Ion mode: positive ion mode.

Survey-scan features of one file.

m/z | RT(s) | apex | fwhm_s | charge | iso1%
259.044 | 666 | 5.3e4 | 10 | - | -
200.055 | 666 | 5.2e4 | 12 | - | -
996.607 | 666 | 4.9e4 | 7 | - | -
767.083 | 666 | 4.7e4 | 30 | - | -
190.050 | 666 | 4.7e4 | 255 | - | -
768.005 | 666 | 4.6e4 | 30 | - | -
124.024 | 666 | 4.2e4 | 13 | - | -
508.305 | 666 | 3.9e4 | 9 | - | -
826.672 | 666 | 3.7e4 | 16 | - | -
313.175 | 666 | 3.5e4 | 62 | - | -
705.938 | 667 | 2.8e5 | 26 | - | -
525.030 | 667 | 2.4e5 | 16 | 1 | 12
627.948 | 667 | 2.2e5 | 27 | 1 | 26
766.852 | 667 | 1.5e5 | 7 | - | -
830.257 | 667 | 1.4e5 | 13 | 3 | 212
830.841 | 667 | 1.4e5 | 25 | - | -
711.935 | 667 | 1.1e5 | 13 | - | -
823.929 | 667 | 9.7e4 | 33 | 2 | 49
81.998 | 667 | 9.6e4 | 13 | - | -
601.952 | 667 | 8.5e4 | 13 | - | -
413.103 | 667 | 7.7e4 | 24 | - | -
783.471 | 667 | 6.9e4 | 10 | 2 | 56
439.020 | 667 | 6.8e4 | 13 | - | -
545.960 | 667 | 6.6e4 | 27 | - | -
382.097 | 667 | 6.3e4 | 18 | - | -
830.173 | 667 | 5.9e4 | 23 | - | -
294.081 | 667 | 5.9e4 | 31 | - | -
760.975 | 667 | 5.5e4 | 25 | - | -
305.050 | 667 | 5.0e4 | 19 | - | -
410.122 | 667 | 5.0e4 | 13 | - | -
907.278 | 667 | 4.7e4 | 13 | - | -
240.142 | 667 | 4.5e4 | 50 | - | -
135.040 | 667 | 4.3e4 | 30 | - | -
219.050 | 667 | 4.1e4 | 13 | - | -
216.018 | 667 | 3.8e4 | 10 | - | -
905.917 | 668 | 1.9e5 | 7 | - | -
200.040 | 668 | 1.4e5 | 18 | - | -
766.621 | 668 | 1.3e5 | 25 | - | -
278.087 | 668 | 1.1e5 | 22 | - | -
753.969 | 668 | 9.6e4 | 19 | - | -
163.071 | 668 | 7.3e4 | 53 | - | -
560.924 | 668 | 6.2e4 | 19 | - | -
97.027 | 668 | 6.2e4 | 19 | - | -
454.997 | 668 | 6.2e4 | 15 | - | -
826.759 | 668 | 5.9e4 | 12 | - | -
463.112 | 668 | 5.7e4 | 19 | - | -
619.696 | 668 | 5.6e4 | 24 | - | -
437.092 | 668 | 4.8e4 | 19 | - | -
249.060 | 668 | 4.5e4 | 12 | - | -
184.009 | 668 | 3.8e4 | 9 | - | -
563.922 | 668 | 3.7e4 | 18 | - | -
485.133 | 668 | 3.6e4 | 33 | - | -
288.071 | 670 | 3.4e5 | 19 | 1 | 10
207.061 | 670 | 2.7e5 | 15 | - | -
174.040 | 670 | 2.1e5 | 27 | - | -
830.507 | 670 | 2.1e5 | 27 | - | -
192.050 | 670 | 1.9e5 | 28 | - | -
225.072 | 670 | 1.7e5 | 27 | - | -
190.035 | 670 | 1.7e5 | 22 | - | -
208.045 | 670 | 1.4e5 | 24 | - | -
620.197 | 670 | 1.2e5 | 21 | - | -
191.019 | 670 | 1.2e5 | 18 | - | -
266.088 | 670 | 1.1e5 | 53 | - | -
766.774 | 670 | 1.1e5 | 30 | - | -
97.029 | 670 | 9.8e4 | 18 | - | -
912.005 | 670 | 9.5e4 | 15 | - | -
324.092 | 670 | 9.5e4 | 19 | - | -
322.077 | 670 | 6.6e4 | 18 | - | -
768.083 | 670 | 6.4e4 | 21 | - | -
137.059 | 670 | 6.3e4 | 21 | - | -
349.087 | 670 | 6.3e4 | 18 | - | -
228.123 | 670 | 5.2e4 | 56 | - | -
426.090 | 670 | 4.2e4 | 10 | - | -
276.071 | 670 | 4.1e4 | 22 | - | -
270.083 | 670 | 4.1e4 | 24 | - | -
965.017 | 670 | 3.7e4 | 12 | - | -
905.825 | 671 | 1.1e5 | 30 | - | -
281.099 | 671 | 9.6e4 | 71 | - | -
988.113 | 671 | 5.3e4 | 45 | - | -
212.084 | 671 | 5.1e4 | 41 | - | -
332.061 | 671 | 4.6e4 | 19 | - | -
484.129 | 673 | 1.5e5 | 47 | - | -
619.821 | 673 | 1.1e5 | 22 | 2 | 69
620.071 | 673 | 1.1e5 | 25 | - | -
567.061 | 673 | 9.1e4 | 13 | - | -
683.070 | 673 | 5.1e4 | 13 | - | -
907.369 | 673 | 4.3e4 | 12 | - | -
745.992 | 673 | 4.3e4 | 30 | - | -
320.097 | 673 | 4.2e4 | 34 | - | -
366.066 | 673 | 3.4e4 | 41 | - | -
333.045 | 674 | 3.7e5 | 39 | 1 | 14
340.087 | 674 | 2.6e5 | 15 | 1 | 12
191.066 | 674 | 2.5e5 | 18 | - | -
369.100 | 674 | 2.2e5 | 13 | - | -
350.071 | 674 | 2.1e5 | 22 | - | -
261.060 | 674 | 1.6e5 | 15 | - | -
228.060 | 674 | 1.1e5 | 18 | - | -
458.022 | 674 | 8.6e4 | 24 | - | -
708.795 | 674 | 6.2e4 | 24 | - | -
279.071 | 674 | 6.0e4 | 24 | - | -
832.090 | 674 | 5.8e4 | 27 | - | -
336.056 | 674 | 4.7e4 | 34 | - | -
146.045 | 674 | 4.1e4 | 34 | - | -
452.103 | 674 | 3.7e4 | 22 | - | -
724.010 | 674 | 3.4e4 | 15 | - | -
529.987 | 676 | 3.2e5 | 22 | - | -
441.067 | 676 | 2.8e5 | 39 | - | -
366.096 | 676 | 2.4e5 | 13 | - | -
589.044 | 676 | 2.0e5 | 15 | - | -
481.123 | 676 | 1.1e5 | 19 | - | -
351.066 | 676 | 9.0e4 | 12 | - | -
296.097 | 676 | 8.6e4 | 19 | - | -
426.991 | 676 | 6.5e4 | 16 | - | -
351.103 | 676 | 6.2e4 | 13 | - | -
176.038 | 676 | 5.4e4 | 13 | - | -
741.036 | 676 | 4.9e4 | 18 | - | -
480.989 | 676 | 4.8e4 | 38 | - | -
761.974 | 676 | 4.8e4 | 28 | - | -
906.462 | 676 | 3.8e4 | 33 | - | -
304.033 | 676 | 3.5e4 | 33 | - | -
759.974 | 677 | 1.6e5 | 34 | - | -
708.510 | 677 | 1.6e5 | 10 | - | -
619.946 | 677 | 1.3e5 | 27 | - | -
231.061 | 677 | 9.1e4 | 40 | - | -
831.840 | 677 | 8.7e4 | 39 | - | -
708.653 | 677 | 8.5e4 | 30 | - | -
530.133 | 677 | 6.8e4 | 16 | - | -
831.008 | 677 | 6.7e4 | 37 | - | -
907.552 | 677 | 5.6e4 | 10 | - | -
512.122 | 677 | 5.6e4 | 16 | - | -
823.259 | 677 | 4.8e4 | 6 | - | -
907.462 | 677 | 4.6e4 | 12 | - | -
301.066 | 677 | 4.2e4 | 30 | - | -
831.589 | 677 | 3.4e4 | 13 | - | -
88.076 | 679 | 1.7e5 | 591 | - | -
303.047 | 679 | 1.1e5 | 15 | - | -
476.033 | 679 | 1.0e5 | 27 | - | -
364.065 | 679 | 8.9e4 | 13 | - | -
356.058 | 679 | 8.4e4 | 18 | - | -
301.053 | 679 | 6.2e4 | 15 | - | -
163.075 | 679 | 5.4e4 | 38 | - | -
345.043 | 679 | 3.9e4 | 39 | - | -
826.260 | 679 | 3.7e4 | 16 | - | -
744.082 | 680 | 1.9e5 | 15 | 1 | 25
382.078 | 680 | 1.7e5 | 21 | - | -
292.118 | 680 | 1.5e5 | 15 | - | -
289.114 | 680 | 5.7e4 | 15 | - | -
462.978 | 680 | 4.9e4 | 33 | - | -
381.082 | 680 | 4.3e4 | 22 | - | -
611.025 | 680 | 4.2e4 | 15 | - | -
88.039 | 682 | 1.9e5 | 17 | - | -
906.189 | 682 | 9.7e4 | 19 | - | -
131.045 | 682 | 7.9e4 | 15 | - | -
767.007 | 682 | 7.7e4 | 24 | - | -
828.923 | 682 | 7.2e4 | 38 | - | -
74.023 | 682 | 6.1e4 | 15 | - | -
538.084 | 682 | 4.0e4 | 9 | - | -
551.969 | 682 | 3.6e4 | 29 | - | -
621.317 | 683 | 2.2e5 | 39 | - | -
319.113 | 683 | 1.8e5 | 16 | - | -
254.087 | 683 | 5.5e4 | 47 | - | -
243.026 | 683 | 5.2e4 | 13 | - | -
649.176 | 683 | 3.5e4 | 13 | - | -
147.092 | 683 | 3.4e4 | 149 | - | -
431.102 | 685 | 2.1e5 | 15 | - | -
353.093 | 685 | 9.9e4 | 9 | - | -
116.034 | 685 | 8.3e4 | 13 | - | -
621.067 | 685 | 7.4e4 | 26 | - | -
706.014 | 685 | 5.9e4 | 10 | - | -
387.033 | 685 | 3.5e4 | 12 | - | -
828.422 | 686 | 3.2e5 | 42 | - | -
434.105 | 686 | 2.8e5 | 15 | - | -
362.119 | 686 | 9.1e4 | 14 | - | -
156.027 | 686 | 7.1e4 | 11 | - | -
767.929 | 686 | 6.2e4 | 9 | - | -
993.105 | 686 | 6.1e4 | 27 | - | -
994.307 | 686 | 5.6e4 | 30 | - | -
375.114 | 688 | 2.3e5 | 14 | 1 | 19
215.006 | 688 | 1.1e5 | 14 | - | -
203.150 | 688 | 1.0e5 | 21 | - | -
449.077 | 688 | 9.3e4 | 17 | - | -
242.642 | 689 | 4.2e5 | 18 | 2 | 19
709.647 | 689 | 3.0e5 | 23 | 1 | 40
993.506 | 689 | 2.0e5 | 29 | - | -
827.754 | 689 | 1.5e5 | 23 | - | -
828.756 | 689 | 1.4e5 | 12 | - | -
484.276 | 689 | 9.7e4 | 20 | - | -
163.079 | 689 | 4.9e4 | 65 | - | -
172.060 | 689 | 4.4e4 | 21 | - | -
827.921 | 691 | 2.8e5 | 39 | 3 | 142
993.305 | 691 | 1.6e5 | 30 | - | -
360.113 | 691 | 1.2e5 | 17 | - | -
290.145 | 691 | 6.1e4 | 17 | - | -
705.792 | 691 | 4.0e4 | 9 | - | -
241.082 | 691 | 3.8e4 | 14 | - | -
262.139 | 691 | 3.5e4 | 11 | - | -
350.155 | 692 | 3.5e5 | 14 | 1 | 18
631.170 | 692 | 3.2e5 | 11 | 1 | 29
363.150 | 692 | 2.7e5 | 15 | 1 | 19
993.706 | 692 | 1.9e5 | 30 | - | -
